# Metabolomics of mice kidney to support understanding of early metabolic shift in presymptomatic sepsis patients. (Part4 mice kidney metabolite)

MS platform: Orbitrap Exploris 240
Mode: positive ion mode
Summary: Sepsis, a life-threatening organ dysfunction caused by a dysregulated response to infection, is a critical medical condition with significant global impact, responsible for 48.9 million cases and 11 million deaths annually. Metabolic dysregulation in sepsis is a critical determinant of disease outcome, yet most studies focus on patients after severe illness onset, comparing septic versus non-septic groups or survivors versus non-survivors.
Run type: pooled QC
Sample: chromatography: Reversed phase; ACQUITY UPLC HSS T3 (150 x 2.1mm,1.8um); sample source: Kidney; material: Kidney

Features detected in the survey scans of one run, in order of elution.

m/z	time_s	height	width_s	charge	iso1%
525.330	404	3.1e5	3	-	-
394.197	404	3.0e5	4	-	-
578.339	404	2.9e5	3	-	-
524.830	404	2.9e5	4	-	-
719.436	404	2.6e5	3	-	-
520.351	405	1.5e6	3	1	31
679.757	405	1.4e6	3	3	104
261.144	405	1.2e6	3	-	-
309.181	405	1.1e6	4	-	-
548.305	405	9.4e5	3	2	41
510.069	405	8.8e5	3	2	69
357.215	405	8.6e5	3	2	40
730.065	405	7.9e5	3	3	110
713.423	405	7.0e5	3	1	39
807.918	405	6.7e5	3	2	52
731.441	405	5.5e5	3	3	142
654.835	405	5.4e5	3	-	-
549.083	405	5.3e5	3	-	-
285.124	405	5.3e5	3	-	-
435.271	405	5.1e5	3	-	-
684.400	405	4.0e5	3	-	-
698.056	405	3.7e5	3	-	-
774.127	405	2.9e5	3	3	135
510.821	405	2.4e5	3	-	-
494.779	405	1.1e6	3	-	-
380.218	405	9.3e5	3	-	-
403.251	405	9.2e5	3	2	41
402.200	405	7.5e5	3	-	-
499.804	405	7.4e5	3	-	-
642.352	405	5.9e5	3	-	-
646.738	405	5.2e5	3	-	-
593.667	405	4.9e5	3	3	106
340.260	405	4.5e5	2	-	-
548.832	405	4.3e5	3	-	-
621.719	405	4.2e5	3	-	-
662.884	405	4.0e5	3	2	85
405.215	405	3.8e5	3	-	-
302.149	405	3.7e5	3	-	-
621.324	405	3.7e5	3	-	-
206.154	405	3.5e5	3	-	-
646.336	405	3.2e5	3	-	-
525.300	405	2.9e5	3	-	-
358.174	405	2.9e5	3	-	-
472.257	405	2.5e5	4	-	-
600.315	406	1.3e6	5	1	28
180.102	406	1.1e6	3	-	-
273.121	406	1.1e6	3	-	-
578.852	406	7.9e5	3	2	62
588.995	406	7.8e5	3	3	90
597.838	406	5.0e5	3	2	88
190.086	406	4.4e5	11	-	-
885.702	406	3.2e5	3	-	-
310.150	406	3.1e5	5	-	-
625.366	406	2.8e5	3	-	-
166.086	406	2.7e5	6	-	-
785.436	406	2.6e5	7	-	-
689.089	406	2.6e5	5	-	-
606.315	407	2.1e6	3	2	72
538.249	407	1.2e6	3	-	-
516.267	407	1.0e6	3	-	-
472.783	407	9.2e5	2	-	-
357.152	407	6.1e5	3	-	-
485.309	407	5.0e5	3	-	-
799.760	407	4.4e5	3	3	135
604.846	407	4.4e5	3	-	-
193.143	407	4.3e5	6	-	-
783.093	407	4.0e5	3	-	-
417.234	407	3.9e5	5	-	-
783.427	407	2.7e5	4	-	-
233.102	407	2.7e5	5	-	-
530.330	407	2.0e6	3	1	34
564.360	407	1.4e6	3	-	-
695.165	407	1.3e6	3	-	-
812.950	407	9.4e5	3	2	61
650.562	407	9.2e5	2	-	-
813.200	407	9.1e5	3	-	-
650.762	407	7.6e5	3	-	-
558.658	407	7.6e5	3	3	87
694.664	407	7.5e5	3	-	-
437.240	407	7.4e5	3	-	-
626.285	407	5.8e5	3	2	55
421.245	407	5.4e5	3	-	-
650.962	407	4.8e5	3	-	-
812.700	407	4.2e5	3	-	-
796.434	407	4.0e5	3	-	-
684.431	407	3.9e5	5	-	-
674.371	407	3.3e5	3	-	-
688.369	407	3.1e5	3	-	-
650.361	407	2.9e5	3	-	-
472.349	407	2.8e5	3	-	-
423.258	408	1.8e6	3	1	23
572.814	408	1.4e6	3	2	57
694.914	408	1.1e6	3	-	-
764.410	408	9.2e5	3	2	80
714.733	408	5.2e5	3	3	76
762.780	408	5.1e5	3	3	121
498.329	408	3.7e5	3	-	-
491.287	408	3.5e5	3	-	-
857.481	408	3.0e5	3	-	-
565.015	408	2.7e5	4	-	-
542.786	409	1.9e6	3	2	63
544.791	409	1.2e6	3	-	-
213.160	409	1.1e6	3	-	-
199.144	409	7.5e5	3	-	-
306.145	409	6.8e5	3	-	-
394.234	409	6.8e5	3	-	-
316.212	409	6.0e5	3	-	-
299.140	409	6.0e5	4	-	-
485.254	409	5.5e5	3	-	-
203.139	409	3.5e5	3	-	-
589.823	409	3.2e5	3	-	-
783.759	409	3.1e5	5	-	-
164.074	409	2.7e5	3	-	-
744.410	409	2.5e5	3	-	-
472.765	409	1.9e6	3	2	57
839.474	409	9.1e5	3	2	108
594.316	409	8.3e5	5	1	29
340.163	409	6.6e5	3	-	-
682.039	409	5.2e5	3	3	66
800.929	409	4.7e5	3	2	80
672.358	409	2.9e5	4	-	-
834.454	409	2.6e5	3	-	-
249.127	410	1.5e6	3	-	-
697.198	410	1.2e6	3	-	-
608.384	410	9.3e5	3	-	-
573.815	410	3.9e5	4	2	69
841.737	410	3.4e5	3	-	-
633.364	410	2.7e5	3	-	-
450.290	410	2.5e5	3	-	-
210.110	411	1.8e6	3	-	-
696.997	411	1.8e6	3	-	-
870.745	411	1.5e6	3	-	-
696.396	411	1.5e6	3	1	44
870.494	411	1.4e6	3	2	84
572.340	411	1.4e6	3	-	-
580.832	411	1.2e6	3	-	-
580.664	411	1.0e6	3	3	84
433.248	411	9.3e5	3	-	-
870.243	411	8.7e5	3	-	-
733.713	411	7.9e5	3	3	140
338.205	411	6.8e5	3	-	-
580.497	411	6.6e5	3	-	-
673.590	411	6.2e5	3	-	-
905.511	411	6.1e5	3	-	-
498.832	411	5.8e5	3	-	-
188.128	411	5.6e5	3	-	-
653.766	411	5.4e5	4	-	-
441.250	411	5.0e5	3	-	-
718.896	411	5.0e5	3	2	81
653.968	411	4.8e5	3	-	-
317.126	411	3.8e5	3	-	-
465.214	411	3.7e5	3	-	-
153.091	411	2.6e5	4	-	-
387.260	411	1.7e6	3	-	-
290.150	411	1.4e6	3	-	-
557.334	411	1.3e6	3	1	32
474.283	411	1.1e6	3	-	-
644.687	411	1.0e6	4	3	80
832.712	411	7.7e5	4	2	60
302.208	411	7.4e5	3	-	-
707.090	411	7.2e5	3	3	130
832.962	411	7.1e5	3	2	78
409.243	411	6.6e5	4	-	-
855.095	411	6.4e5	3	-	-
772.383	411	5.6e5	3	2	94
430.266	411	4.8e5	3	-	-
855.432	411	4.2e5	3	-	-
756.150	411	3.7e5	4	-	-
890.146	411	2.8e5	3	3	169
652.347	411	2.4e5	4	-	-
668.113	412	9.2e5	3	-	-
816.704	412	8.1e5	3	2	64
816.453	412	7.7e5	3	2	87
656.690	412	7.7e5	3	-	-
667.862	412	7.3e5	3	2	81
417.271	412	6.6e5	3	-	-
406.755	412	6.3e5	5	-	-
580.278	412	6.3e5	3	-	-
653.365	412	5.7e5	3	-	-
657.359	412	5.3e5	2	-	-
811.749	412	5.2e5	5	3	124
653.166	412	5.2e5	5	-	-
873.976	412	4.9e5	3	1	61
403.255	412	4.9e5	8	-	-
425.237	412	4.8e5	8	-	-
645.945	412	4.7e5	3	-	-
588.332	412	4.5e5	3	2	76
816.200	412	4.5e5	2	-	-
571.355	412	3.6e5	3	-	-
651.885	412	3.6e5	3	-	-
173.117	412	3.4e5	4	-	-
794.940	412	3.2e5	3	-	-
762.745	412	2.4e5	4	-	-
683.379	413	1.8e6	3	2	68
172.133	413	1.5e6	5	-	-
86.096	413	1.3e6	6	-	-
132.102	413	1.2e6	3	-	-
372.190	413	1.2e6	3	1	23
342.239	413	1.1e6	3	-	-
874.223	413	9.6e5	3	2	86
874.474	413	9.5e5	3	-	-
807.179	413	9.2e5	5	-	-
523.349	413	8.8e5	4	-	-
806.928	413	8.5e5	5	2	79
514.335	413	8.5e5	3	-	-
226.141	413	8.1e5	4	-	-
155.107	413	7.8e5	4	-	-
494.295	413	7.7e5	3	-	-
652.413	413	7.3e5	3	-	-
320.161	413	7.2e5	3	-	-
699.581	413	7.2e5	3	-	-
585.385	413	6.0e5	3	-	-
699.782	413	5.9e5	3	-	-
645.744	413	5.5e5	4	-	-
806.677	413	5.4e5	5	1	46
490.767	413	4.0e5	3	-	-
646.145	413	3.6e5	3	-	-
656.189	413	3.5e5	3	-	-
738.384	413	3.4e5	3	3	133
261.160	413	3.2e5	4	-	-
109.101	413	3.2e5	9	-	-
837.150	413	3.1e5	3	-	-
590.357	413	2.9e5	3	-	-
813.419	413	2.9e5	6	-	-
754.878	413	2.9e5	3	-	-
838.461	413	2.8e5	5	-	-
625.092	413	2.7e5	3	-	-
571.319	413	1.5e6	3	-	-
773.405	413	7.2e5	3	3	137
413.276	413	7.1e5	4	-	-
387.297	413	6.3e5	4	-	-
781.323	413	5.5e5	3	-	-
732.686	413	5.4e5	3	2	120
721.389	413	4.6e5	3	-	-
847.944	413	4.5e5	5	-	-
703.389	413	3.7e5	9	-	-
838.210	413	3.4e5	3	-	-
848.194	413	2.8e5	6	-	-
761.089	414	1.5e6	3	3	123
389.219	414	1.4e6	3	-	-
695.370	414	1.3e6	3	3	117
732.936	414	1.0e6	2	-	-
571.068	414	1.0e6	3	2	106
216.123	414	8.6e5	3	-	-
373.245	414	8.4e5	5	-	-
411.201	414	7.6e5	3	-	-
359.229	414	7.4e5	4	-	-
521.289	414	7.2e5	3	-	-
708.716	414	6.3e5	3	3	132
352.166	414	6.0e5	3	-	-
678.358	414	4.8e5	5	-	-
571.821	414	4.6e5	3	-	-
540.778	414	4.3e5	3	-	-
582.994	414	3.5e5	3	-	-
95.085	414	3.3e5	8	-	-
267.132	415	1.6e6	3	-	-
581.325	415	1.3e6	4	2	69
200.128	415	1.2e6	3	-	-
331.163	415	1.0e6	3	-	-
631.003	415	7.4e5	3	3	136
679.182	415	6.2e5	3	-	-
472.788	415	6.1e5	3	-	-
415.304	415	5.1e5	3	-	-
332.218	415	4.5e5	6	-	-
590.964	415	4.0e5	3	-	-
779.370	415	3.4e5	3	-	-
478.264	415	2.4e5	3	-	-
530.355	415	1.7e6	3	-	-
652.828	415	1.3e6	3	2	65
456.282	415	1.0e6	3	-	-
756.398	415	7.0e5	5	2	88
696.435	415	6.0e5	3	-	-
472.256	415	4.1e5	4	-	-
731.182	415	3.7e5	3	-	-
731.379	415	3.1e5	3	-	-
703.189	415	2.8e5	3	-	-
725.412	415	2.7e5	3	-	-
656.862	415	2.6e5	3	-	-
185.165	415	2.6e5	4	-	-
602.304	416	2.1e6	3	2	66
650.349	416	1.5e6	3	-	-
619.328	416	1.4e6	3	2	56
784.753	416	1.4e6	3	3	107
686.723	416	1.3e6	3	3	131
628.367	416	1.3e6	3	-	-
72.081	416	6.6e5	3	-	-
407.229	416	5.7e5	5	-	-
283.142	416	4.9e5	4	-	-
732.061	416	4.7e5	3	3	84
578.376	416	4.1e5	3	-	-
717.150	416	4.1e5	3	-	-
783.965	416	4.0e5	3	-	-
583.323	416	4.0e5	6	-	-
374.229	416	3.9e5	5	-	-
431.250	416	3.1e5	7	-	-
734.659	416	2.6e5	3	-	-
826.435	416	2.4e5	9	-	-
537.293	417	1.2e6	3	2	52
619.577	417	1.1e6	3	2	40
276.181	417	1.1e6	3	-	-
572.330	417	9.4e5	3	-	-
639.364	417	7.0e5	3	3	138
740.412	417	6.8e5	3	3	108
684.890	417	6.0e5	3	-	-
716.901	417	5.2e5	3	2	97
842.630	417	5.0e5	3	-	-
825.430	417	4.9e5	3	3	96
439.253	417	4.8e5	7	-	-
753.907	417	3.9e5	9	-	-
684.640	417	3.8e5	3	2	116
877.481	417	3.8e5	3	2	165
360.213	417	3.8e5	6	-	-
765.406	417	3.5e5	9	-	-
934.513	417	3.4e5	3	-	-
656.016	417	2.9e5	3	3	191
435.260	417	1.4e6	3	-	-
343.165	417	1.2e6	5	-	-
829.896	417	8.1e5	3	2	81
702.388	417	7.5e5	3	-	-
877.731	417	7.4e5	3	-	-
702.586	417	7.2e5	3	-	-
673.848	417	6.0e5	3	2	71
613.742	417	5.9e5	3	-	-
747.809	417	5.2e5	3	-	-
498.805	417	5.0e5	4	2	56
702.186	417	4.6e5	3	-	-
759.404	417	4.3e5	5	2	87
227.175	417	4.0e5	3	-	-
225.110	417	4.0e5	3	-	-
767.175	417	3.9e5	4	-	-
754.159	417	3.8e5	6	-	-
767.427	417	2.9e5	4	-	-
728.782	418	4.4e5	3	3	90
583.369	418	4.3e5	3	-	-
734.911	418	3.9e5	5	-	-
819.427	418	3.8e5	3	-	-
394.234	418	3.3e5	3	-	-
546.316	418	2.8e5	5	-	-
530.256	418	2.4e5	3	-	-
794.378	419	1.3e6	3	2	87
301.153	419	1.1e6	5	-	-
451.255	419	8.6e5	4	-	-
435.208	419	6.7e5	3	-	-
391.177	419	6.7e5	3	-	-
719.427	419	6.7e5	3	-	-
473.237	419	6.3e5	3	-	-
933.347	419	6.3e5	4	-	-
180.102	419	6.0e5	3	-	-
933.289	419	5.8e5	3	-	-
380.218	419	5.3e5	3	-	-
247.111	419	4.8e5	3	-	-
933.231	419	3.7e5	4	-	-
408.251	419	3.4e5	7	-	-
933.524	419	3.3e5	5	-	-
933.108	419	2.6e5	3	-	-
459.222	419	1.0e6	3	-	-
437.241	419	9.8e5	3	-	-
933.406	419	7.1e5	3	-	-
401.262	419	6.3e5	3	-	-
500.345	419	5.4e5	3	-	-
346.234	419	4.9e5	3	-	-
933.465	419	4.5e5	4	-	-
589.983	419	4.2e5	3	3	88
610.938	419	3.8e5	3	-	-
763.924	419	3.0e5	4	-	-
869.476	419	2.9e5	4	-	-
933.643	419	2.7e5	3	-	-
826.768	420	1.9e6	3	-	-
763.403	420	1.8e6	3	-	-
763.480	420	1.6e6	3	-	-
827.185	420	1.4e6	3	-	-
827.102	420	1.2e6	3	-	-
708.946	420	1.1e6	3	-	-
902.020	420	1.1e6	3	-	-
320.207	420	9.8e5	3	-	-
174.112	420	9.1e5	3	-	-
311.142	420	9.0e5	3	-	-
901.838	420	8.4e5	3	-	-
569.378	420	6.5e5	3	-	-
902.202	420	6.2e5	3	-	-
708.805	420	4.2e5	3	-	-
141.091	420	3.6e5	3	-	-
933.581	420	3.4e5	3	-	-
610.738	420	2.5e5	3	-	-
826.853	421	2.0e6	3	-	-
763.249	421	1.6e6	3	-	-
763.172	421	1.5e6	3	1	12
826.687	421	1.3e6	3	3	164
763.557	421	1.2e6	3	-	-
213.160	421	1.1e6	3	-	-
352.166	421	1.1e6	3	-	-
763.634	421	9.9e5	3	-	-
901.929	421	9.7e5	3	-	-
708.876	421	8.2e5	3	-	-
826.604	421	8.1e5	3	3	237
902.110	421	7.7e5	3	-	-
76.039	421	7.4e5	5	-	-
708.731	421	7.0e5	3	-	-
196.094	421	6.9e5	4	-	-
901.747	421	6.5e5	3	-	-
